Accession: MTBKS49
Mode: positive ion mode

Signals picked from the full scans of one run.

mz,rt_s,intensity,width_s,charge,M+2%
1477.201,290,6.0e1,3,-,-
716.042,290,4.7e1,3,-,-
1219.741,290,4.6e1,3,-,-
753.087,290,4.1e1,5,-,-
1091.162,290,4.0e1,3,-,-
1109.171,290,3.7e1,5,-,-
789.128,290,1.3e2,4,-,-
1473.186,290,1.3e2,3,1,74
733.111,290,1.1e2,4,-,-
392.044,290,1.1e2,6,-,-
1059.168,290,1.0e2,5,-,-
601.058,290,9.6e1,5,-,-
1201.085,290,8.9e1,4,1,-
531.112,290,8.6e1,3,-,-
1204.075,290,6.2e1,2,1,53
369.016,290,5.2e1,3,-,-
1151.127,290,4.4e1,2,-,-
1546.135,290,3.5e1,4,-,-
357.008,290,3.3e1,5,-,-
499.084,290,3.2e1,5,-,-
707.118,291,9.1e1,5,-,-
477.040,291,8.8e1,6,-,-
1063.136,291,8.2e1,4,-,-
817.147,291,4.2e1,2,-,-
443.015,291,3.9e1,4,-,-
223.060,291,4.8e1,5,-,-
408.016,291,3.2e1,4,-,-
765.158,292,1.0e2,3,-,-
389.139,292,8.3e1,4,-,-
441.025,292,7.6e1,7,-,-
169.976,292,4.6e1,10,-,-
412.016,292,4.6e1,6,-,-
185.972,292,3.4e1,6,-,-
398.024,292,1.2e2,6,-,-
761.169,292,7.3e1,3,-,-
351.011,292,4.4e1,4,-,-
236.957,292,3.8e1,5,-,-
232.980,292,3.5e1,10,-,-
186.983,292,3.0e1,5,-,-
187.983,293,4.4e1,6,-,-
